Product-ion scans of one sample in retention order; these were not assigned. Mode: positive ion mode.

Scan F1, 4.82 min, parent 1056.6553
MZ = 81.034, y = 0.50
MZ = 87.045, y = 0.16
MZ = 97.029, y = 0.12
MZ = 109.029, y = 0.72
MZ = 111.044, y = 0.08
MZ = 115.076, y = 0.10
MZ = 117.091, y = 0.26
MZ = 139.075, y = 0.16
MZ = 167.070, y = 1.00
MZ = 185.081, y = 0.29
MZ = 225.112, y = 0.24
MZ = 243.123, y = 0.29
MZ = 301.164, y = 0.47
MZ = 359.206, y = 0.29

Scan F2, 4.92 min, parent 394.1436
MZ = 84.081, y = 0.42
MZ = 188.037, y = 0.12
MZ = 189.979, y = 0.08
MZ = 206.047, y = 0.05
MZ = 209.117, y = 0.05
MZ = 226.016, y = 0.15
MZ = 244.063, y = 0.28
MZ = 254.083, y = 0.17
MZ = 272.094, y = 0.09
MZ = 287.068, y = 0.07
MZ = 325.121, y = 0.08
MZ = 335.105, y = 0.21
MZ = 353.115, y = 1.00
MZ = 371.126, y = 0.54

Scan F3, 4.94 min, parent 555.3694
MZ = 87.044, y = 0.05
MZ = 105.070, y = 0.07
MZ = 133.101, y = 0.05
MZ = 147.080, y = 0.19
MZ = 161.096, y = 0.74
MZ = 175.112, y = 0.95
MZ = 189.127, y = 0.28
MZ = 201.123, y = 0.07
MZ = 203.143, y = 0.06
MZ = 245.190, y = 0.23
MZ = 319.165, y = 0.15
MZ = 366.263, y = 0.17
MZ = 392.279, y = 1.00
MZ = 434.290, y = 0.99

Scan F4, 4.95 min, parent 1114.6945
MZ = 81.034, y = 0.49
MZ = 87.045, y = 0.13
MZ = 109.029, y = 0.81
MZ = 115.076, y = 0.13
MZ = 117.091, y = 0.27
MZ = 139.075, y = 0.17
MZ = 167.070, y = 1.00
MZ = 175.133, y = 0.12
MZ = 185.081, y = 0.24
MZ = 225.112, y = 0.26
MZ = 243.123, y = 0.20
MZ = 301.164, y = 0.32
MZ = 359.206, y = 0.29
MZ = 417.247, y = 0.09

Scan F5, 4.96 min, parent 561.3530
MZ = 175.112, y = 0.05
MZ = 201.124, y = 0.03
MZ = 332.258, y = 0.05
MZ = 372.251, y = 1.00
MZ = 414.261, y = 0.88
MZ = 456.272, y = 0.12

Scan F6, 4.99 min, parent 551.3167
MZ = 91.055, y = 0.03
MZ = 105.070, y = 0.06
MZ = 119.086, y = 0.04
MZ = 133.101, y = 0.04
MZ = 147.080, y = 0.17
MZ = 151.075, y = 0.04
MZ = 161.096, y = 0.75
MZ = 165.091, y = 0.03
MZ = 175.112, y = 0.55
MZ = 189.127, y = 0.27
MZ = 203.143, y = 0.06
MZ = 245.190, y = 0.24
MZ = 388.230, y = 1.00
MZ = 408.274, y = 0.32

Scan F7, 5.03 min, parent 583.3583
MZ = 87.044, y = 0.05
MZ = 133.101, y = 0.04
MZ = 147.080, y = 0.14
MZ = 161.096, y = 0.63
MZ = 175.112, y = 0.42
MZ = 189.127, y = 0.14
MZ = 231.174, y = 0.16
MZ = 338.133, y = 0.04
MZ = 370.174, y = 0.03
MZ = 394.258, y = 0.08
MZ = 420.274, y = 1.00

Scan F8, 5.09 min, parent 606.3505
MZ = 84.081, y = 0.09
MZ = 91.055, y = 0.23
MZ = 100.040, y = 0.07
MZ = 102.092, y = 0.16
MZ = 154.086, y = 0.06
MZ = 165.102, y = 0.08
MZ = 201.123, y = 1.00
MZ = 220.133, y = 0.10
MZ = 319.165, y = 0.70

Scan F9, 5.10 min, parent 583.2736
MZ = 147.080, y = 0.07
MZ = 161.096, y = 0.20
MZ = 175.112, y = 0.45
MZ = 189.127, y = 0.06
MZ = 231.174, y = 0.08
MZ = 313.152, y = 0.08
MZ = 337.131, y = 0.05
MZ = 338.134, y = 0.06
MZ = 370.173, y = 0.09
MZ = 384.190, y = 0.06
MZ = 394.259, y = 0.04
MZ = 420.274, y = 0.55
MZ = 523.252, y = 0.07
MZ = 583.274, y = 1.00

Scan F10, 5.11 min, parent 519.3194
MZ = 84.081, y = 0.04
MZ = 91.055, y = 0.09
MZ = 100.040, y = 0.04
MZ = 102.092, y = 0.05
MZ = 154.086, y = 0.02
MZ = 161.096, y = 0.02
MZ = 165.102, y = 0.03
MZ = 201.123, y = 0.32
MZ = 220.133, y = 0.04
MZ = 237.194, y = 0.05
MZ = 283.129, y = 0.02
MZ = 319.165, y = 0.20
MZ = 372.270, y = 0.10
MZ = 519.314, y = 1.00

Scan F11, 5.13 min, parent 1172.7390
MZ = 81.034, y = 0.60
MZ = 87.045, y = 0.11
MZ = 109.029, y = 0.97
MZ = 115.075, y = 0.15
MZ = 117.091, y = 0.31
MZ = 139.075, y = 0.15
MZ = 167.070, y = 1.00
MZ = 175.133, y = 0.10
MZ = 185.081, y = 0.22
MZ = 225.112, y = 0.26
MZ = 243.122, y = 0.14
MZ = 301.164, y = 0.29
MZ = 359.206, y = 0.25
MZ = 417.249, y = 0.15

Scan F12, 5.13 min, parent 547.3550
MZ = 161.096, y = 0.10
MZ = 175.112, y = 0.19
MZ = 189.127, y = 0.05
MZ = 245.190, y = 0.04
MZ = 288.176, y = 0.04
MZ = 358.255, y = 1.00
MZ = 547.356, y = 0.16

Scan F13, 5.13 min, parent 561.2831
MZ = 84.081, y = 0.12
MZ = 91.055, y = 0.28
MZ = 100.040, y = 0.10
MZ = 102.092, y = 0.22
MZ = 154.086, y = 0.06
MZ = 161.096, y = 0.05
MZ = 165.102, y = 0.08
MZ = 175.112, y = 0.04
MZ = 201.123, y = 1.00
MZ = 220.133, y = 0.12
MZ = 319.165, y = 0.45
MZ = 332.258, y = 0.07
MZ = 372.234, y = 0.04
MZ = 414.261, y = 0.91

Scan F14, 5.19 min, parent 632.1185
MZ = 115.076, y = 0.26
MZ = 133.086, y = 0.20
MZ = 173.117, y = 0.19
MZ = 179.000, y = 1.00
MZ = 205.016, y = 0.24
MZ = 222.018, y = 0.52
MZ = 264.008, y = 0.43
MZ = 277.987, y = 0.28
MZ = 307.998, y = 0.38
MZ = 326.008, y = 0.38
MZ = 352.023, y = 0.23
MZ = 396.050, y = 0.85
MZ = 397.058, y = 0.59
MZ = 632.118, y = 0.31

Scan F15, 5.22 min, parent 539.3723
MZ = 147.080, y = 0.08
MZ = 161.096, y = 0.27
MZ = 175.112, y = 0.13
MZ = 189.127, y = 0.09
MZ = 203.143, y = 0.03
MZ = 245.190, y = 0.07
MZ = 303.170, y = 0.03
MZ = 392.279, y = 1.00

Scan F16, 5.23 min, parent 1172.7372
MZ = 81.034, y = 0.56
MZ = 87.045, y = 0.14
MZ = 109.029, y = 0.94
MZ = 115.076, y = 0.18
MZ = 117.091, y = 0.36
MZ = 139.075, y = 0.17
MZ = 167.070, y = 1.00
MZ = 175.133, y = 0.14
MZ = 185.081, y = 0.26
MZ = 225.112, y = 0.34
MZ = 243.122, y = 0.21
MZ = 301.164, y = 0.30
MZ = 359.206, y = 0.33
MZ = 417.248, y = 0.12

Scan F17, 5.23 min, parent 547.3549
MZ = 147.080, y = 0.03
MZ = 161.096, y = 0.12
MZ = 175.112, y = 0.07
MZ = 189.127, y = 0.06
MZ = 245.190, y = 0.05
MZ = 358.255, y = 1.00
MZ = 547.355, y = 0.16

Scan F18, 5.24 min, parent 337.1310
MZ = 100.040, y = 0.64
MZ = 106.065, y = 0.05
MZ = 112.039, y = 0.04
MZ = 168.102, y = 0.31
MZ = 273.159, y = 1.00
MZ = 301.154, y = 0.88
MZ = 337.130, y = 0.05

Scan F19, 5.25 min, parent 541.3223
MZ = 81.070, y = 0.06
MZ = 84.081, y = 0.11
MZ = 100.040, y = 0.09
MZ = 102.092, y = 0.13
MZ = 154.086, y = 0.06
MZ = 165.102, y = 0.08
MZ = 200.164, y = 0.09
MZ = 201.123, y = 1.00
MZ = 299.196, y = 0.35

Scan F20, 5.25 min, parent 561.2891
MZ = 84.081, y = 0.64
MZ = 91.055, y = 0.19
MZ = 100.040, y = 0.08
MZ = 144.102, y = 0.30
MZ = 154.086, y = 0.10
MZ = 165.102, y = 0.33
MZ = 183.113, y = 0.07
MZ = 201.123, y = 0.26
MZ = 220.133, y = 0.08
MZ = 243.134, y = 0.53
MZ = 262.143, y = 0.07
MZ = 319.165, y = 0.14
MZ = 361.175, y = 1.00
MZ = 414.261, y = 0.14

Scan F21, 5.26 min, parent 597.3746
MZ = 87.045, y = 0.04
MZ = 89.060, y = 0.04
MZ = 105.070, y = 0.05
MZ = 133.101, y = 0.04
MZ = 147.080, y = 0.15
MZ = 149.023, y = 0.10
MZ = 150.027, y = 0.04
MZ = 161.096, y = 0.59
MZ = 175.112, y = 0.31
MZ = 189.127, y = 0.20
MZ = 203.143, y = 0.04
MZ = 245.190, y = 0.15
MZ = 408.274, y = 0.07
MZ = 434.290, y = 1.00

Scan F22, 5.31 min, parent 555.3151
MZ = 84.081, y = 0.19
MZ = 91.055, y = 0.35
MZ = 100.040, y = 0.10
MZ = 102.092, y = 0.21
MZ = 154.086, y = 0.07
MZ = 161.096, y = 0.03
MZ = 165.102, y = 0.08
MZ = 183.113, y = 0.03
MZ = 201.123, y = 1.00
MZ = 220.133, y = 0.11
MZ = 237.160, y = 0.27
MZ = 319.165, y = 0.52
MZ = 392.280, y = 0.09
MZ = 555.320, y = 0.08

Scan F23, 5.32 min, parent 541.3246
MZ = 81.070, y = 0.05
MZ = 84.081, y = 0.11
MZ = 100.040, y = 0.08
MZ = 100.076, y = 0.07
MZ = 102.092, y = 0.11
MZ = 154.086, y = 0.07
MZ = 165.102, y = 0.09
MZ = 200.164, y = 0.08
MZ = 201.123, y = 1.00
MZ = 299.196, y = 0.34

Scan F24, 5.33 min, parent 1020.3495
MZ = 89.060, y = 0.36
MZ = 133.086, y = 0.07
MZ = 149.023, y = 1.00
MZ = 193.049, y = 0.95
MZ = 206.081, y = 0.60
MZ = 237.075, y = 0.12
MZ = 250.108, y = 0.06
MZ = 281.102, y = 0.18
MZ = 294.133, y = 0.49
MZ = 442.148, y = 0.12
MZ = 530.201, y = 0.09
MZ = 634.364, y = 0.05
MZ = 678.213, y = 0.06
MZ = 1020.349, y = 0.45

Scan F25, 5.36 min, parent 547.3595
MZ = 114.072, y = 0.03
MZ = 147.080, y = 0.07
MZ = 161.096, y = 0.16
MZ = 175.111, y = 0.08
MZ = 189.127, y = 0.06
MZ = 201.123, y = 0.08
MZ = 234.129, y = 0.09
MZ = 245.190, y = 0.11
MZ = 358.255, y = 1.00
MZ = 547.361, y = 0.18

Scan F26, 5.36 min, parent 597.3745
MZ = 87.044, y = 0.04
MZ = 105.070, y = 0.04
MZ = 119.086, y = 0.03
MZ = 147.080, y = 0.16
MZ = 161.096, y = 0.29
MZ = 161.132, y = 0.03
MZ = 175.112, y = 0.30
MZ = 189.127, y = 0.21
MZ = 203.143, y = 0.07
MZ = 245.190, y = 0.15
MZ = 408.274, y = 0.07
MZ = 434.290, y = 1.00

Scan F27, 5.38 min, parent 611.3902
MZ = 87.045, y = 0.04
MZ = 105.070, y = 0.04
MZ = 133.101, y = 0.04
MZ = 147.080, y = 0.06
MZ = 161.096, y = 0.64
MZ = 175.112, y = 0.41
MZ = 189.127, y = 0.09
MZ = 203.143, y = 0.08
MZ = 259.205, y = 0.07
MZ = 422.289, y = 0.07
MZ = 448.305, y = 1.00

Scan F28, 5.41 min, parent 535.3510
MZ = 84.081, y = 0.23
MZ = 91.055, y = 0.17
MZ = 100.040, y = 0.10
MZ = 102.092, y = 0.19
MZ = 154.086, y = 0.07
MZ = 165.102, y = 0.08
MZ = 200.164, y = 0.04
MZ = 201.123, y = 1.00
MZ = 217.191, y = 0.09
MZ = 220.133, y = 0.06
MZ = 237.160, y = 0.18
MZ = 299.196, y = 0.19
MZ = 319.165, y = 0.27
MZ = 535.344, y = 0.09

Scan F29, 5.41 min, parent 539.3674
MZ = 147.080, y = 0.09
MZ = 161.096, y = 0.15
MZ = 175.112, y = 0.35
MZ = 189.127, y = 0.14
MZ = 203.143, y = 0.03
MZ = 245.190, y = 0.08
MZ = 350.269, y = 1.00
MZ = 392.279, y = 0.08
MZ = 434.290, y = 0.18

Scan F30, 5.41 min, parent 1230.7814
MZ = 81.034, y = 0.53
MZ = 87.044, y = 0.13
MZ = 109.029, y = 1.00
MZ = 115.076, y = 0.18
MZ = 117.091, y = 0.35
MZ = 139.075, y = 0.16
MZ = 167.070, y = 0.93
MZ = 175.133, y = 0.12
MZ = 185.081, y = 0.22
MZ = 225.112, y = 0.32
MZ = 243.123, y = 0.16
MZ = 301.164, y = 0.26
MZ = 359.206, y = 0.27
MZ = 417.248, y = 0.16

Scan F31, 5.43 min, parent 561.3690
MZ = 121.065, y = 0.04
MZ = 147.080, y = 0.04
MZ = 161.096, y = 0.14
MZ = 175.112, y = 0.10
MZ = 189.127, y = 0.06
MZ = 201.123, y = 0.03
MZ = 203.143, y = 0.05
MZ = 234.129, y = 0.12
MZ = 259.206, y = 0.06
MZ = 274.161, y = 0.05
MZ = 372.274, y = 1.00
MZ = 414.260, y = 0.05
MZ = 456.271, y = 0.08
MZ = 561.373, y = 0.23

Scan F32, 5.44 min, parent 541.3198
MZ = 81.070, y = 0.08
MZ = 84.081, y = 0.72
MZ = 144.102, y = 0.31
MZ = 154.086, y = 0.07
MZ = 165.102, y = 0.17
MZ = 200.164, y = 0.07
MZ = 201.123, y = 0.23
MZ = 242.175, y = 0.10
MZ = 243.134, y = 0.48
MZ = 283.129, y = 0.06
MZ = 299.197, y = 0.12
MZ = 341.207, y = 1.00
MZ = 351.272, y = 0.10
MZ = 352.275, y = 0.14

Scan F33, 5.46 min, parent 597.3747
MZ = 87.044, y = 0.05
MZ = 105.070, y = 0.04
MZ = 119.086, y = 0.03
MZ = 133.101, y = 0.04
MZ = 147.080, y = 0.15
MZ = 149.023, y = 0.03
MZ = 161.096, y = 0.62
MZ = 161.132, y = 0.03
MZ = 175.112, y = 0.18
MZ = 189.127, y = 0.13
MZ = 203.143, y = 0.04
MZ = 245.190, y = 0.13
MZ = 408.274, y = 0.07
MZ = 434.290, y = 1.00

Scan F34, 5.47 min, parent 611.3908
MZ = 87.044, y = 0.04
MZ = 105.070, y = 0.05
MZ = 133.101, y = 0.04
MZ = 147.080, y = 0.11
MZ = 161.096, y = 0.56
MZ = 175.112, y = 0.24
MZ = 189.127, y = 0.13
MZ = 203.143, y = 0.11
MZ = 259.205, y = 0.09
MZ = 422.290, y = 0.07
MZ = 448.305, y = 1.00

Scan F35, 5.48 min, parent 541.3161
MZ = 81.070, y = 0.09
MZ = 84.081, y = 0.70
MZ = 144.102, y = 0.30
MZ = 165.102, y = 0.16
MZ = 175.112, y = 0.07
MZ = 201.123, y = 0.19
MZ = 242.175, y = 0.10
MZ = 243.134, y = 0.48
MZ = 283.128, y = 0.07
MZ = 299.196, y = 0.10
MZ = 341.207, y = 1.00
MZ = 350.269, y = 0.08
MZ = 351.272, y = 0.18
MZ = 352.275, y = 0.27

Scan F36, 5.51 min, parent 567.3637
MZ = 87.045, y = 0.04
MZ = 133.101, y = 0.03
MZ = 146.081, y = 0.03
MZ = 147.080, y = 0.14
MZ = 161.096, y = 0.62
MZ = 165.091, y = 0.03
MZ = 175.112, y = 0.31
MZ = 189.127, y = 0.16
MZ = 231.174, y = 0.18
MZ = 378.263, y = 1.00
MZ = 392.279, y = 0.04
MZ = 420.274, y = 0.46

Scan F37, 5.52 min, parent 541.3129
MZ = 84.081, y = 0.65
MZ = 144.102, y = 0.29
MZ = 161.096, y = 0.19
MZ = 162.099, y = 0.16
MZ = 165.102, y = 0.18
MZ = 201.123, y = 0.26
MZ = 243.134, y = 0.48
MZ = 283.129, y = 0.11
MZ = 299.196, y = 0.11
MZ = 341.207, y = 1.00
MZ = 350.268, y = 0.26
MZ = 351.272, y = 0.45
MZ = 352.275, y = 0.68
MZ = 436.296, y = 0.18

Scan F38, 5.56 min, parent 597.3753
MZ = 87.044, y = 0.05
MZ = 119.086, y = 0.04
MZ = 147.080, y = 0.20
MZ = 147.117, y = 0.04
MZ = 149.023, y = 0.08
MZ = 150.027, y = 0.04
MZ = 161.096, y = 0.43
MZ = 165.091, y = 0.04
MZ = 175.112, y = 0.27
MZ = 189.127, y = 0.18
MZ = 203.143, y = 0.04
MZ = 245.189, y = 0.12
MZ = 408.274, y = 0.08
MZ = 434.290, y = 1.00

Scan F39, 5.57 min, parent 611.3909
MZ = 87.045, y = 0.04
MZ = 105.070, y = 0.04
MZ = 119.086, y = 0.04
MZ = 133.101, y = 0.04
MZ = 147.080, y = 0.12
MZ = 161.096, y = 0.52
MZ = 163.111, y = 0.04
MZ = 175.112, y = 0.14
MZ = 189.127, y = 0.13
MZ = 203.143, y = 0.10
MZ = 259.205, y = 0.11
MZ = 422.289, y = 0.07
MZ = 448.305, y = 1.00

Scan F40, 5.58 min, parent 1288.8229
MZ = 81.034, y = 0.44
MZ = 87.045, y = 0.08
MZ = 109.029, y = 1.00
MZ = 115.076, y = 0.16
MZ = 117.091, y = 0.24
MZ = 139.075, y = 0.11
MZ = 167.070, y = 0.66
MZ = 175.132, y = 0.12
MZ = 185.080, y = 0.13
MZ = 225.112, y = 0.22
MZ = 243.122, y = 0.11
MZ = 301.165, y = 0.17
MZ = 359.206, y = 0.21
MZ = 417.247, y = 0.15

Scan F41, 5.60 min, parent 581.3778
MZ = 87.045, y = 0.03
MZ = 105.070, y = 0.04
MZ = 133.101, y = 0.03
MZ = 147.080, y = 0.09
MZ = 161.096, y = 0.46
MZ = 175.112, y = 0.34
MZ = 189.127, y = 0.20
MZ = 203.143, y = 0.03
MZ = 245.190, y = 0.14
MZ = 392.279, y = 1.00
MZ = 434.290, y = 0.43

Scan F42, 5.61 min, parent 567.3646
MZ = 87.045, y = 0.04
MZ = 146.081, y = 0.03
MZ = 147.080, y = 0.10
MZ = 161.096, y = 0.48
MZ = 175.112, y = 0.62
MZ = 189.127, y = 0.10
MZ = 231.174, y = 0.12
MZ = 378.263, y = 1.00
MZ = 420.273, y = 0.43

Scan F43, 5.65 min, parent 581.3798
MZ = 105.070, y = 0.04
MZ = 147.080, y = 0.12
MZ = 161.096, y = 0.40
MZ = 175.112, y = 0.56
MZ = 189.127, y = 0.19
MZ = 203.143, y = 0.04
MZ = 245.190, y = 0.13
MZ = 392.279, y = 1.00
MZ = 434.289, y = 0.43

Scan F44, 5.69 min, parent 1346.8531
MZ = 81.034, y = 0.44
MZ = 109.029, y = 1.00
MZ = 115.076, y = 0.17
MZ = 117.091, y = 0.26
MZ = 139.076, y = 0.09
MZ = 167.070, y = 0.68
MZ = 175.133, y = 0.10
MZ = 185.081, y = 0.14
MZ = 225.112, y = 0.24
MZ = 243.124, y = 0.10
MZ = 283.154, y = 0.07
MZ = 301.165, y = 0.11
MZ = 359.207, y = 0.15
MZ = 417.251, y = 0.13

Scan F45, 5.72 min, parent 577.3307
MZ = 87.044, y = 0.04
MZ = 105.070, y = 0.05
MZ = 119.086, y = 0.04
MZ = 147.080, y = 0.15
MZ = 147.117, y = 0.04
MZ = 151.075, y = 0.04
MZ = 161.096, y = 0.38
MZ = 175.112, y = 0.68
MZ = 189.127, y = 0.25
MZ = 203.143, y = 0.05
MZ = 245.190, y = 0.12
MZ = 388.230, y = 0.18
MZ = 434.290, y = 1.00
MZ = 577.328, y = 0.03

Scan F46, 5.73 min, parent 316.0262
MZ = 158.154, y = 0.04
MZ = 159.157, y = 0.04
MZ = 293.010, y = 1.00
MZ = 311.021, y = 0.35
MZ = 316.026, y = 0.21

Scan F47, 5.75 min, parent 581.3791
MZ = 87.044, y = 0.03
MZ = 105.070, y = 0.04
MZ = 119.086, y = 0.03
MZ = 133.065, y = 0.03
MZ = 147.080, y = 0.14
MZ = 161.096, y = 0.48
MZ = 175.112, y = 0.46
MZ = 189.127, y = 0.20
MZ = 203.143, y = 0.04
MZ = 245.190, y = 0.13
MZ = 392.279, y = 1.00
MZ = 434.290, y = 0.43

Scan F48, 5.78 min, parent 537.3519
MZ = 105.070, y = 0.04
MZ = 133.101, y = 0.04
MZ = 147.080, y = 0.13
MZ = 161.096, y = 0.50
MZ = 175.112, y = 0.29
MZ = 189.127, y = 0.21
MZ = 203.143, y = 0.06
MZ = 245.190, y = 0.16
MZ = 330.242, y = 0.25
MZ = 348.253, y = 1.00
MZ = 434.290, y = 0.28

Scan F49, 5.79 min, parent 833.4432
MZ = 87.045, y = 0.25
MZ = 105.070, y = 0.09
MZ = 119.086, y = 0.07
MZ = 133.101, y = 0.06
MZ = 147.080, y = 0.23
MZ = 151.076, y = 0.07
MZ = 161.096, y = 0.76
MZ = 175.112, y = 0.65
MZ = 189.127, y = 0.28
MZ = 245.190, y = 0.16
MZ = 323.112, y = 0.06
MZ = 374.269, y = 0.22
MZ = 408.274, y = 0.07
MZ = 670.358, y = 1.00

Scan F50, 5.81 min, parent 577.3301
MZ = 87.045, y = 0.05
MZ = 105.070, y = 0.04
MZ = 119.086, y = 0.03
MZ = 133.101, y = 0.04
MZ = 147.080, y = 0.14
MZ = 161.096, y = 0.50
MZ = 175.112, y = 0.27
MZ = 189.127, y = 0.22
MZ = 203.143, y = 0.06
MZ = 245.190, y = 0.13
MZ = 388.230, y = 0.19
MZ = 434.290, y = 1.00
MZ = 577.325, y = 0.07

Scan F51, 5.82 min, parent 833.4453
MZ = 87.045, y = 0.21
MZ = 91.055, y = 0.06
MZ = 105.070, y = 0.10
MZ = 119.086, y = 0.06
MZ = 133.101, y = 0.06
MZ = 147.080, y = 0.21
MZ = 161.096, y = 0.76
MZ = 175.112, y = 0.52
MZ = 189.127, y = 0.27
MZ = 203.143, y = 0.07
MZ = 245.190, y = 0.15
MZ = 374.269, y = 0.19
MZ = 408.275, y = 0.07
MZ = 670.358, y = 1.00

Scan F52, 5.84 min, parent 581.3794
MZ = 87.045, y = 0.04
MZ = 146.081, y = 0.03
MZ = 147.080, y = 0.15
MZ = 161.096, y = 0.36
MZ = 175.112, y = 0.28
MZ = 189.127, y = 0.20
MZ = 203.143, y = 0.07
MZ = 245.190, y = 0.12
MZ = 392.279, y = 1.00
MZ = 434.290, y = 0.44

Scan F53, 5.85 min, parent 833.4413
MZ = 87.045, y = 0.20
MZ = 105.070, y = 0.10
MZ = 119.086, y = 0.07
MZ = 133.101, y = 0.07
MZ = 147.080, y = 0.24
MZ = 161.096, y = 0.79
MZ = 175.112, y = 0.42
MZ = 189.127, y = 0.26
MZ = 203.143, y = 0.07
MZ = 245.190, y = 0.16
MZ = 323.112, y = 0.06
MZ = 374.269, y = 0.20
MZ = 408.275, y = 0.09
MZ = 670.358, y = 1.00

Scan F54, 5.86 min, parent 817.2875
MZ = 84.081, y = 0.05
MZ = 91.055, y = 0.04
MZ = 102.091, y = 0.04
MZ = 161.096, y = 0.03
MZ = 201.124, y = 0.26
MZ = 299.197, y = 0.05
MZ = 306.343, y = 0.03
MZ = 306.371, y = 0.03
MZ = 319.164, y = 0.10
MZ = 345.152, y = 0.04
MZ = 365.122, y = 0.07
MZ = 392.278, y = 0.03
MZ = 581.220, y = 0.06
MZ = 817.287, y = 1.00

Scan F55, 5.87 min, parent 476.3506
MZ = 147.080, y = 0.08
MZ = 161.096, y = 0.26
MZ = 175.112, y = 0.14
MZ = 189.127, y = 0.13
MZ = 245.189, y = 0.10
MZ = 257.080, y = 0.07
MZ = 273.075, y = 0.14
MZ = 274.217, y = 0.06
MZ = 300.232, y = 0.08
MZ = 327.123, y = 0.07
MZ = 329.258, y = 1.00
MZ = 392.279, y = 0.14
MZ = 423.181, y = 0.09
MZ = 441.191, y = 0.08

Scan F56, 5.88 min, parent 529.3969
MZ = 84.081, y = 0.26
MZ = 100.040, y = 0.09
MZ = 102.092, y = 0.14
MZ = 154.086, y = 0.07
MZ = 161.096, y = 0.11
MZ = 165.102, y = 0.10
MZ = 175.112, y = 0.07
MZ = 201.123, y = 1.00
MZ = 217.191, y = 0.11
MZ = 231.207, y = 0.12
MZ = 299.196, y = 0.20
MZ = 313.212, y = 0.21
MZ = 434.290, y = 0.23
MZ = 529.396, y = 0.14

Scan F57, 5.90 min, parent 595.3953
MZ = 87.044, y = 0.06
MZ = 105.070, y = 0.03
MZ = 133.101, y = 0.03
MZ = 147.080, y = 0.06
MZ = 161.096, y = 0.54
MZ = 175.111, y = 0.32
MZ = 189.127, y = 0.09
MZ = 203.143, y = 0.10
MZ = 259.205, y = 0.07
MZ = 406.295, y = 1.00
MZ = 448.305, y = 0.43

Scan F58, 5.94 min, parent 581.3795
MZ = 87.044, y = 0.04
MZ = 105.070, y = 0.03
MZ = 146.081, y = 0.03
MZ = 147.080, y = 0.14
MZ = 161.096, y = 0.50
MZ = 175.112, y = 0.19
MZ = 189.127, y = 0.13
MZ = 203.143, y = 0.04
MZ = 245.190, y = 0.12
MZ = 392.279, y = 1.00
MZ = 434.290, y = 0.44

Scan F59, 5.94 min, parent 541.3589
MZ = 81.070, y = 0.03
MZ = 84.081, y = 0.12
MZ = 100.040, y = 0.11
MZ = 102.092, y = 0.11
MZ = 123.117, y = 0.06
MZ = 138.091, y = 0.03
MZ = 154.086, y = 0.07
MZ = 165.102, y = 0.10
MZ = 183.113, y = 0.04
MZ = 201.123, y = 1.00
MZ = 242.211, y = 0.07
MZ = 283.129, y = 0.05
MZ = 341.243, y = 0.38

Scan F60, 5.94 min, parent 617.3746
MZ = 88.076, y = 0.03
MZ = 134.096, y = 0.04
MZ = 161.096, y = 0.10
MZ = 175.112, y = 0.05
MZ = 319.165, y = 0.06
MZ = 346.274, y = 0.07
MZ = 388.284, y = 0.03
MZ = 428.277, y = 1.00
MZ = 470.288, y = 0.37

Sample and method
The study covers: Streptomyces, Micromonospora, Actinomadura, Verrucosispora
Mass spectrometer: Q Exactive
Sample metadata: method: Q Exactive, C18, positive mode; strain: PTE-009; medium: medium A1; time: 7 days; material: bacterial culture crude extract; extract: ethyl acetate
Data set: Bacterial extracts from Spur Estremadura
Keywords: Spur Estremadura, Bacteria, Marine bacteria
